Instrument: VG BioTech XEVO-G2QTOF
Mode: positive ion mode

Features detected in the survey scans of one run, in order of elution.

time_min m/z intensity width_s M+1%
4.59 449.230 2.1e2 7 -
4.59 548.208 1.6e2 8 -
4.62 549.224 3.1e2 33 -
4.62 467.237 2.8e2 15 -
4.62 451.236 1.8e2 17 -
4.67 325.116 3.5e2 16 -
4.67 455.279 2.5e2 25 -
4.67 139.073 1.7e2 11 -
4.67 568.233 1.6e2 17 -
4.67 575.247 1.5e2 16 -
4.72 143.068 2.6e2 14 -
4.72 213.187 2.0e2 16 -
4.72 643.278 1.5e2 12 -
4.72 153.090 1.5e2 20 -
4.74 552.237 5.0e2 10 -
4.74 149.134 3.8e2 7 -
4.74 303.231 3.6e2 13 -
4.74 231.049 3.6e2 21 -
4.74 107.086 2.1e2 9 -
4.76 489.279 3.6e2 11 -
4.76 173.132 3.3e2 26 -
4.76 151.073 2.0e2 18 -
4.76 141.090 1.8e2 14 -
4.76 612.322 1.7e2 13 -
4.78 451.247 3.2e2 22 -
4.78 426.301 3.0e2 13 -
4.78 613.301 2.5e2 8 -
4.78 1005.493 2.3e2 8 -
4.80 123.117 3.8e2 9 -
4.80 723.350 2.9e2 9 -
4.80 604.264 2.8e2 9 -
4.80 219.171 2.2e2 14 -
4.80 557.272 2.0e2 12 -
4.80 187.098 1.8e2 10 -
4.80 287.196 1.8e2 8 -
4.84 1080.484 5.9e2 8 -
4.87 109.101 5.7e2 8 -
4.89 121.099 2.8e2 16 -
4.89 529.173 1.4e2 10 -
4.91 609.282 4.8e2 9 -
4.91 207.138 4.0e2 9 -
4.91 545.245 3.8e2 8 -
4.91 565.224 3.4e2 15 -
4.91 622.265 2.6e2 11 -
4.91 359.275 1.5e2 12 -
4.91 525.356 1.5e2 14 -
4.93 269.192 6.1e2 10 -
4.93 223.134 4.1e2 10 -
4.93 467.248 3.0e2 8 -
4.93 201.167 2.5e2 16 -
4.93 468.242 2.3e2 16 -
4.97 585.348 5.0e2 15 -
4.97 291.210 5.0e2 8 -
4.97 317.249 3.2e2 9 -
4.97 267.173 3.0e2 12 -
4.97 721.335 2.6e2 25 -
4.97 557.265 2.3e2 22 -
5.00 440.187 5.9e2 13 -
5.00 251.179 5.1e2 12 -
5.00 145.050 4.4e2 9 -
5.00 437.269 3.9e2 7 -
5.00 125.096 3.5e2 9 -
5.00 109.028 2.7e2 22 -
5.00 85.029 2.2e2 16 -
5.00 569.228 1.9e2 15 -
5.00 501.310 1.3e2 16 -
5.02 567.247 3.3e2 11 -
5.02 1011.479 2.4e2 12 -
5.02 473.279 1.2e2 9 -
5.05 814.290 5.6e2 9 33
5.05 583.224 5.5e2 5 -
5.05 111.020 3.1e2 22 -
5.05 435.243 1.9e2 11 -
5.05 233.188 1.4e2 13 -
5.09 249.149 5.2e2 6 -
5.09 594.309 4.8e2 9 -
5.09 551.244 3.0e2 13 -
5.09 501.245 1.9e2 12 -
5.09 195.067 1.8e2 9 -
5.09 178.057 1.7e2 12 -
5.09 417.245 1.4e2 19 -
5.10 575.292 5.1e2 6 -
5.10 455.274 4.6e2 14 -
5.10 267.213 3.0e2 34 -
5.10 417.154 2.2e2 7 -
5.10 601.232 2.2e2 9 -
5.10 707.380 2.0e2 11 -
5.10 556.271 1.7e2 6 -
5.10 217.161 1.4e2 8 -
5.12 219.174 3.0e2 26 -
5.12 207.068 2.3e2 22 -
5.12 107.087 1.4e2 10 -
5.13 707.362 5.6e2 4 -
5.13 339.112 5.0e2 18 -
5.13 158.962 4.4e2 12 -
5.13 689.357 4.1e2 4 -
5.13 671.343 2.5e2 9 -
5.13 541.202 2.3e2 5 -
5.13 499.299 2.1e2 9 -
5.13 273.222 1.9e2 9 -
